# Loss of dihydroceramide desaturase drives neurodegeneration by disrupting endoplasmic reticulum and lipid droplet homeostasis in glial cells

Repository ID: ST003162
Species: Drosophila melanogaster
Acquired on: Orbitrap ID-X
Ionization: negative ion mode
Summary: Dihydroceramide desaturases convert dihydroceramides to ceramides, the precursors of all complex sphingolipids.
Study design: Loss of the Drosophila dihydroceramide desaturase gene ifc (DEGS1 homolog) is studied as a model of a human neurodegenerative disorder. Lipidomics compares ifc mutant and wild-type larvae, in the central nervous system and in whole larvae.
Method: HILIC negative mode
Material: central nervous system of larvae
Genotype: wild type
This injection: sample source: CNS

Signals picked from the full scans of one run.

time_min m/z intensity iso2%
11.52 93.035 2.7e3 -
11.52 98.967 2.7e3 -
11.52 107.050 2.6e3 -
11.52 160.025 2.3e3 -
11.52 113.024 2.2e3 -
11.52 127.015 2.0e3 -
11.55 92.022 8.6e3 -
11.55 114.936 6.9e3 -
11.55 114.056 6.6e3 -
11.55 107.025 5.6e3 -
11.55 93.019 5.2e3 -
11.55 230.914 4.7e3 -
11.55 130.051 4.4e3 -
11.55 94.993 3.7e3 -
11.55 125.035 3.3e3 -
11.55 144.057 3.1e3 -
11.55 158.950 3.1e3 -
11.55 142.041 3.1e3 -
11.55 155.046 2.9e3 -
11.55 115.040 2.9e3 -
11.55 94.030 2.9e3 -
11.55 103.015 2.5e3 -
11.55 135.056 2.0e3 -
11.58 124.040 4.2e3 -
11.58 76.970 3.7e3 -
11.58 86.025 2.8e3 -
11.62 117.019 4.2e3 -
11.62 570.849 3.6e3 -
11.62 110.025 3.3e3 -
11.62 100.040 3.2e3 -
11.62 111.056 3.0e3 -
11.62 129.019 2.9e3 -
11.62 122.025 2.8e3 -
11.62 199.170 2.4e3 -
11.62 167.036 2.3e3 -
11.62 236.919 1.9e3 -
11.65 74.025 2.4e4 -
11.65 90.971 1.1e4 -
11.65 157.052 9.9e3 -
11.65 216.925 9.5e3 -
11.65 255.229 8.7e3 -
11.65 91.040 6.4e3 -
11.65 142.051 6.0e3 -
11.65 234.936 5.9e3 -
11.65 102.056 5.5e3 -
11.65 129.056 4.0e3 -
11.65 94.993 3.3e3 -
11.65 105.046 3.2e3 -
11.65 127.051 2.8e3 -
11.65 127.897 2.2e3 -
11.65 99.045 2.0e3 -
11.65 134.036 1.9e3 -
11.65 129.039 1.9e3 -
11.68 137.036 4.8e3 -
11.68 112.004 3.6e3 -
11.68 115.040 3.2e3 -
11.68 143.035 3.0e3 -
11.68 171.103 2.6e3 -
11.68 129.030 2.2e3 -
11.68 156.057 2.1e3 -
11.68 123.020 2.1e3 -
11.71 98.025 2.3e4 -
11.71 111.020 5.8e3 -
11.71 136.051 3.5e3 -
11.71 116.934 3.5e3 -
11.71 136.040 3.3e3 -
11.71 194.869 2.8e3 -
11.71 93.035 2.6e3 -
11.71 131.035 2.2e3 -
11.71 147.030 2.1e3 -
11.71 170.997 2.1e3 -
11.71 143.071 2.0e3 -
11.71 416.855 2.0e3 -
11.71 162.067 1.9e3 -
11.71 120.045 1.9e3 -
11.75 130.087 2.1e4 -
11.75 99.019 9.5e3 -
11.75 255.229 9.4e3 -
11.75 135.045 9.2e3 -
11.75 394.885 8.6e3 -
11.75 94.993 4.4e3 -
11.75 394.872 3.3e3 -
11.75 108.020 3.1e3 -
11.75 115.051 2.9e3 -
11.75 150.056 2.4e3 -
11.75 143.108 2.1e3 -
11.78 91.030 2.1e4 -
11.78 93.019 5.5e3 -
11.78 96.009 3.8e3 -
11.78 100.040 3.5e3 -
11.78 592.831 2.9e3 -
11.78 86.025 2.8e3 -
11.78 614.814 1.9e3 -
11.78 194.047 1.9e3 -
11.81 100.984 8.4e3 -
11.81 95.025 8.2e3 -
11.81 94.979 3.0e3 -
11.81 212.835 2.5e3 -
11.81 116.959 2.0e3 -
11.81 194.868 1.9e3 -
11.84 162.959 7.5e3 -
11.84 416.867 5.6e3 -
11.84 138.031 5.1e3 -
11.84 106.041 4.4e3 -
11.84 136.051 4.0e3 -
11.84 181.052 3.4e3 -
11.84 162.982 3.2e3 -
11.84 438.849 3.2e3 -
11.84 171.102 3.0e3 -
11.84 103.015 3.0e3 -
11.87 157.052 1.1e4 -
11.87 196.936 1.1e4 -
11.87 116.025 4.8e3 -
11.87 102.056 4.0e3 -
11.87 120.057 3.8e3 -
11.87 118.041 3.5e3 -
11.87 164.071 3.4e3 -
11.87 129.019 3.1e3 -
11.87 162.031 2.6e3 -
11.87 74.991 2.4e3 -
11.87 81.046 2.3e3 -
11.87 158.047 1.9e3 -
11.94 150.962 8.1e3 -
11.94 187.954 5.5e3 -
11.94 140.977 4.5e3 -
11.97 268.919 2.0e4 -
11.97 190.954 9.3e3 -
11.97 268.916 5.7e3 -
11.97 124.040 4.2e3 -
11.97 164.072 3.2e3 -
11.97 112.004 2.2e3 -
11.97 162.982 2.1e3 -
12.00 400.854 1.5e4 -
12.00 334.888 1.3e4 -
12.00 164.978 9.2e3 -
12.00 368.383 7.7e3 -
12.00 362.891 7.4e3 -
12.00 280.921 5.6e3 -
12.00 536.815 5.4e3 -
12.00 125.981 5.1e3 -
12.00 117.019 3.7e3 -
12.00 579.810 3.3e3 -
12.00 139.051 3.0e3 -
12.00 81.991 2.9e3 -
12.03 293.920 1.6e4 -
12.03 173.494 1.5e4 -
12.03 144.972 1.4e4 -
12.03 294.896 1.4e4 -
12.03 84.991 1.4e4 -
12.03 359.892 1.2e4 -
12.03 430.850 8.9e3 -
12.03 203.986 8.9e3 -
12.03 559.816 8.8e3 -
12.03 373.869 8.6e3 -
12.03 426.851 8.4e3 -
12.03 470.843 7.6e3 -
12.03 340.881 6.9e3 -
12.03 356.904 5.7e3 -
12.03 930.694 5.5e3 -
12.03 76.970 5.2e3 -
12.03 665.782 5.0e3 -
12.03 147.961 4.8e3 -
12.03 250.940 4.8e3 -
12.03 402.883 4.7e3 -
12.03 507.835 4.6e3 -
12.03 376.907 4.5e3 -
12.03 479.834 4.5e3 -
12.03 309.951 4.1e3 -
12.03 465.858 3.8e3 -
12.03 416.900 3.7e3 -
12.03 131.968 3.6e3 -
12.03 526.831 3.0e3 -
12.03 68.089 3.0e3 -
12.03 122.025 3.0e3 -
12.03 105.046 2.8e3 -
12.03 115.051 2.8e3 -
12.03 180.958 2.8e3 -
12.03 771.748 2.7e3 -
12.03 632.794 2.6e3 -
12.03 84.009 2.6e3 -
12.03 180.961 2.5e3 -
12.03 449.861 2.1e3 -
12.03 108.045 2.1e3 -
12.03 218.917 2.0e3 -
12.03 558.797 1.9e3 -
12.06 187.955 2.4e4 -
12.06 314.900 1.3e4 -
12.06 237.932 1.1e4 -
12.06 182.930 1.1e4 -
12.06 96.987 1.0e4 -
12.06 393.864 8.7e3 -
12.06 160.948 8.0e3 -
12.06 162.955 7.9e3 -
12.06 128.980 7.9e3 -
12.06 368.385 6.6e3 -
12.06 347.878 5.6e3 -
12.06 652.793 5.3e3 -
12.06 107.025 4.5e3 -
12.06 75.009 4.5e3 -
12.06 402.885 4.4e3 -
12.06 168.973 4.2e3 -
12.06 468.857 3.8e3 -
12.06 590.817 3.7e3 -
12.06 180.926 2.6e3 -
12.06 86.025 2.6e3 -
12.06 143.108 2.4e3 -
12.06 83.724 2.3e3 -
12.06 73.726 2.1e3 -
12.06 100.003 1.8e3 -
12.09 400.859 2.3e4 -
12.09 190.955 2.2e4 -
12.09 256.927 1.9e4 -
12.09 277.925 1.7e4 -
12.09 253.927 1.5e4 -
12.09 824.729 1.5e4 -
12.09 163.994 1.3e4 -
12.09 138.941 1.3e4 -
12.09 227.948 1.2e4 -
12.09 204.971 1.1e4 -
12.09 184.965 1.1e4 -
12.09 718.764 1.1e4 -
12.09 178.932 9.9e3 -
12.09 362.892 8.8e3 -
12.09 343.896 8.3e3 -
12.09 98.022 8.2e3 -
12.09 269.959 7.9e3 -
12.09 270.943 7.8e3 -
12.09 399.885 7.6e3 -
12.09 211.953 6.9e3 -
12.09 100.983 6.1e3 -
12.09 206.950 5.6e3 -
12.09 230.948 5.4e3 -
12.09 228.923 5.1e3 -
12.09 114.056 5.1e3 -
12.09 188.932 5.1e3 -
12.09 401.369 4.8e3 -
12.09 446.846 4.6e3 -
12.09 99.006 3.8e3 -
12.09 521.826 3.3e3 -
12.09 585.796 3.0e3 -
12.09 145.983 2.8e3 -
12.09 115.040 2.8e3 -
12.09 295.405 2.8e3 -
12.09 140.934 2.5e3 -
12.09 103.015 2.4e3 -
12.09 242.945 2.3e3 -
12.09 115.076 2.2e3 -
12.09 246.898 2.1e3 -
12.09 171.031 2.0e3 -
12.09 328.880 1.9e3 -
12.12 100.984 2.3e4 -
12.12 408.856 2.0e4 -
12.12 484.852 1.8e4 -
12.12 375.869 1.6e4 -
12.12 218.921 1.5e4 -
12.12 122.965 1.4e4 -
12.12 236.931 1.2e4 -
12.12 196.936 1.2e4 -
12.12 296.920 1.2e4 -
12.12 324.885 1.1e4 -
12.12 364.877 1.1e4 -
12.12 298.906 1.1e4 -
12.12 562.800 1.1e4 -
12.12 135.045 9.6e3 -
12.12 373.867 7.4e3 -
12.12 310.935 6.3e3 -
12.12 202.949 6.3e3 -
12.12 228.958 5.7e3 -
12.12 348.387 5.4e3 -
12.12 76.970 5.3e3 -
12.12 78.959 4.5e3 -
12.12 302.891 4.5e3 -
12.12 310.871 4.1e3 -
12.12 320.887 4.0e3 -
12.12 94.013 3.8e3 -
12.12 133.040 3.7e3 -
12.12 118.957 3.6e3 -
12.12 309.894 3.5e3 -
12.12 187.097 3.4e3 -
12.12 401.850 3.4e3 -
12.12 124.983 3.1e3 -
12.12 84.990 2.8e3 -
12.12 246.930 2.5e3 -
12.12 302.903 2.5e3 -
12.12 279.233 2.3e3 -
12.12 312.914 2.2e3 -
12.12 244.963 2.1e3 -
12.12 85.029 2.1e3 -
12.12 158.082 2.1e3 -
12.14 456.835 2.4e4 -
12.14 116.958 2.3e4 -
12.14 244.902 1.8e4 -
12.14 522.808 1.7e4 -
12.14 284.899 1.6e4 -
12.14 628.773 1.4e4 -
12.14 162.947 6.8e3 -
12.14 352.868 6.1e3 -
12.14 121.029 6.0e3 -
12.14 840.701 5.9e3 -
12.14 107.934 5.6e3 -
12.14 363.859 5.5e3 -
12.14 118.051 5.4e3 -
12.14 500.826 5.4e3 -
12.14 418.841 4.3e3 -
12.14 272.901 4.2e3 -
12.14 266.914 3.8e3 -
12.14 125.035 3.5e3 -
12.14 446.824 3.3e3 -
12.14 269.901 3.1e3 -
12.14 94.030 2.7e3 -
12.14 140.965 2.5e3 -
12.14 171.102 2.5e3 -
12.14 218.926 1.9e3 -
12.17 204.910 2.0e4 -
12.17 288.896 1.1e4 -
12.17 472.810 6.3e3 -
12.17 112.051 5.4e3 -
12.17 538.783 4.4e3 -
12.17 109.041 4.2e3 -
12.17 102.056 3.6e3 -
12.17 180.932 3.0e3 -
12.17 383.855 2.4e3 -
12.17 187.934 2.3e3 -
12.17 516.800 2.1e3 -
12.17 293.899 2.0e3 -
12.20 326.851 1.6e4 -
12.20 366.844 1.3e4 -
12.20 432.817 1.3e4 -
12.20 274.887 7.0e3 -
12.20 173.495 6.4e3 -
12.20 116.035 5.5e3 -
12.20 111.020 4.2e3 -
12.20 166.936 4.0e3 -
12.20 130.041 3.8e3 -
12.20 340.859 3.7e3 -
12.20 328.850 2.7e3 -
12.20 304.870 2.7e3 -
12.23 220.887 2.5e4 -
12.23 260.880 2.1e4 -
12.23 198.905 6.6e3 -
12.23 95.986 5.2e3 -
12.23 114.020 4.7e3 -
12.23 133.041 3.9e3 -
12.23 222.885 3.6e3 -
12.23 194.908 3.1e3 -
12.23 140.939 3.0e3 -
12.23 262.878 2.5e3 -
12.23 276.854 1.9e3 -
12.26 72.970 2.1e4 -
12.26 166.054 7.6e3 -
12.26 72.969 4.4e3 -
12.26 107.025 3.6e3 -
12.26 382.819 2.9e3 -
12.26 342.825 2.6e3 -
12.26 100.965 2.4e3 -
12.30 212.913 1.6e4 -
12.30 94.993 4.3e3 -
12.30 142.051 4.1e3 -
12.30 448.791 2.9e3 -
12.30 234.895 2.6e3 -
12.30 236.861 2.0e3 -
12.33 98.025 2.4e4 -
12.33 74.025 2.2e4 -
12.33 125.900 6.2e3 -
12.33 94.013 4.2e3 -
12.33 76.970 3.8e3 -
12.33 75.009 3.5e3 -
12.33 74.994 3.4e3 -
12.33 120.057 3.2e3 -
12.33 142.041 3.1e3 -
12.33 112.040 2.8e3 -
12.33 103.015 2.8e3 -
12.33 122.036 2.6e3 -
12.33 123.056 2.5e3 -
12.33 132.057 2.3e3 -
12.33 139.051 2.3e3 -
12.36 91.030 2.1e4 -
12.36 103.040 5.7e3 -
12.36 116.934 2.7e3 -
12.36 107.050 2.3e3 -
12.39 132.020 5.6e3 -
12.39 137.035 4.0e3 -
12.39 155.046 2.1e3 -
12.42 83.025 2.3e4 -
12.42 111.020 5.0e3 -
12.42 136.051 4.7e3 -
12.42 100.040 3.2e3 -
12.42 340.859 2.1e3 -
12.42 110.036 1.9e3 -
12.42 156.057 1.8e3 -
12.42 446.824 1.8e3 -
12.46 95.980 5.5e3 -
12.46 138.031 5.4e3 -
12.46 78.959 4.8e3 -
12.46 172.063 4.2e3 -
12.46 157.123 4.0e3 -
12.46 85.029 3.3e3 -
12.46 124.040 3.2e3 -
12.46 164.071 3.0e3 -
12.46 129.019 2.8e3 -
